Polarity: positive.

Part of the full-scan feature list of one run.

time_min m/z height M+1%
10.71 304.896 4.1e0 -
10.71 171.155 3.0e0 -
10.71 139.990 3.8e1 -
10.72 109.521 3.0e0 -
10.73 142.992 5.9e0 -
10.73 265.883 2.0e0 -
10.74 184.983 2.0e1 -
10.74 130.004 3.0e0 -
10.75 112.958 1.2e1 -
10.75 699.367 1.1e1 -
10.75 159.971 1.1e1 -
10.75 139.023 3.8e0 -
10.77 694.414 1.9e1 -
10.77 153.988 1.2e1 -
10.77 101.074 1.1e1 -
10.77 102.026 5.1e0 -
10.77 130.967 3.7e1 -
10.77 113.017 1.4e1 -
10.79 171.991 7.1e0 -
10.79 102.127 4.1e0 -
10.80 164.006 8.1e0 -
10.81 143.960 2.2e1 -
10.81 241.883 2.1e1 -
10.81 147.969 6.1e0 -
10.81 110.527 3.0e0 -
10.82 476.281 3.0e1 -
10.82 158.008 1.5e1 -
10.82 115.967 2.7e1 -
10.82 148.965 4.1e0 -
10.82 471.104 2.0e0 -
10.83 117.963 1.1e1 -
10.83 165.991 1.0e1 -
10.83 275.900 3.0e0 -
10.84 130.005 7.1e0 -
10.86 102.031 9.1e0 -
10.86 110.519 5.1e0 -
10.87 125.973 5.1e0 -
10.88 184.989 2.7e1 19
10.88 112.519 1.3e1 -
10.88 245.890 3.0e0 -
10.88 420.795 3.0e0 -
10.89 143.965 2.4e1 -
10.89 101.069 1.1e1 -
10.89 100.013 1.0e1 -
10.89 144.984 8.1e0 -
10.90 117.941 6.1e0 -
10.90 187.955 5.1e0 -
10.91 101.009 5.1e0 -
10.91 149.968 4.1e0 -
10.92 128.955 3.6e1 -
10.92 102.508 2.0e0 -
10.93 159.967 1.4e1 -
10.93 113.017 1.3e1 -
10.93 169.977 1.1e1 -
10.93 124.956 3.0e0 -
10.95 469.234 9.1e0 -
10.96 130.012 1.1e1 -
10.96 112.962 1.0e1 -
10.96 165.985 8.7e0 -
10.97 600.201 3.0e0 -
10.99 110.514 3.0e0 -
10.99 111.577 2.0e0 -
10.99 154.993 2.2e1 -
11.01 487.250 2.3e1 -
11.02 186.959 3.3e1 -
11.02 341.880 3.0e0 -
11.03 115.968 2.5e1 -
11.03 156.970 8.8e0 -
11.03 291.876 4.1e0 -
11.03 109.024 4.1e0 -
11.04 184.988 3.2e1 -
11.04 101.010 7.1e0 -
11.04 143.044 4.1e0 -
11.05 506.263 1.1e1 -
11.05 469.127 5.2e0 -
11.05 421.152 3.0e0 -
11.06 559.173 1.1e1 -
11.06 114.973 1.1e1 -
11.06 102.134 7.1e0 -
11.06 107.080 2.0e0 -
11.07 182.976 1.7e1 -
11.07 144.981 9.3e0 -
11.07 117.960 8.1e0 -
11.07 171.998 7.1e0 -
11.08 113.017 1.7e1 -
11.08 140.998 1.6e1 -
11.08 469.241 1.4e1 -
11.08 125.971 6.7e0 -
11.09 154.992 1.2e1 -
11.09 284.911 7.1e0 -
11.09 163.989 6.1e0 -
11.10 126.955 4.1e0 -
11.10 109.525 3.0e0 -
11.10 487.249 1.8e1 -
11.10 241.893 1.6e1 -
11.10 101.506 4.1e0 -
11.10 147.939 2.0e0 -
11.12 239.893 5.1e0 -
11.13 112.961 1.7e1 -
11.13 143.052 3.0e0 -
11.15 111.524 2.4e1 -
11.15 145.956 1.3e1 -
11.15 102.091 6.1e0 -
11.15 129.041 3.0e0 -
11.15 365.788 2.0e0 -
11.16 112.521 1.4e1 -
11.16 240.089 8.1e0 -
11.16 558.187 7.6e0 -
11.16 636.208 6.3e0 -
11.16 287.631 6.1e0 -
11.17 143.963 2.7e1 -
11.17 159.968 9.6e0 -
11.17 171.996 8.1e0 -
11.17 100.961 6.1e0 -
11.17 601.265 4.1e0 -
11.17 528.237 3.0e0 -
11.18 101.008 6.1e0 -
11.18 113.516 2.0e0 -
11.19 479.309 2.9e1 -
11.19 635.204 1.6e1 -
11.19 111.981 1.2e1 -
11.20 634.201 8.1e0 -
11.21 158.005 1.5e1 -
11.21 243.891 1.3e1 -
11.21 619.270 7.1e0 -
11.21 128.953 2.9e1 -
11.21 165.986 1.2e1 -
11.21 169.978 1.2e1 -
11.21 195.999 3.0e0 -
11.22 537.306 1.3e1 -
11.22 337.283 1.3e1 -
11.22 100.014 1.1e1 -
11.22 110.520 6.1e0 -
11.23 111.521 2.1e1 -
11.23 101.506 5.1e0 -
11.23 167.989 4.1e0 -
11.24 140.995 1.8e1 -
11.25 130.014 1.1e1 -
11.25 532.357 7.1e0 -
11.25 187.960 6.1e0 -
11.25 102.095 3.0e0 -
11.25 171.140 2.0e0 -
11.26 115.967 2.4e1 -
11.26 512.812 2.0e0 -
11.26 337.276 1.7e1 -
11.26 636.242 4.1e0 -
11.26 412.215 3.0e0 -
11.27 497.319 1.2e1 33
11.27 637.212 1.0e1 -
11.27 142.965 9.2e0 -
11.27 467.135 6.1e0 -
11.27 155.982 3.0e0 -
11.28 156.994 1.5e1 -
11.29 111.523 2.7e1 -
11.29 559.178 1.4e1 -
11.29 127.967 7.1e0 -
11.29 467.135 6.1e0 -
11.29 101.048 4.1e0 -
11.30 130.970 3.3e1 -
11.30 139.989 3.2e1 -
11.30 113.019 1.4e1 -
11.30 100.010 9.1e0 -
11.30 282.930 6.2e0 -
11.31 488.253 1.8e1 -
11.31 140.960 1.0e1 -
11.31 101.509 7.1e0 -
11.31 147.969 6.1e0 -
11.31 469.240 2.7e1 -
11.31 158.000 8.5e0 -
11.31 124.959 5.1e0 -
11.31 554.205 2.0e0 -
11.32 112.517 1.5e1 -
11.32 154.993 1.4e1 -
11.32 114.972 5.1e0 -
11.32 262.863 4.1e0 -
11.33 101.010 6.1e0 -
11.34 281.108 4.1e0 -
11.34 201.011 4.1e0 -
11.34 521.951 3.0e0 -
11.36 337.281 2.1e1 -
11.36 453.247 8.1e0 -
11.36 102.127 3.0e0 -
11.37 113.014 1.6e1 -
11.37 100.014 1.0e1 -
11.37 101.509 7.1e0 -
11.37 102.092 4.1e0 -
11.37 115.967 2.2e1 -
11.37 632.181 8.1e0 -
11.37 577.232 4.1e0 -
11.37 282.103 2.0e0 -
11.37 423.347 2.0e0 -
11.38 537.316 9.1e0 -
11.39 567.185 2.0e0 -
11.40 523.371 8.1e0 -
11.42 143.962 2.7e1 -
11.42 241.885 2.5e1 -
11.42 158.005 1.7e1 -
11.42 156.991 1.2e1 -
11.42 114.967 9.0e0 -
11.42 660.165 4.1e0 -
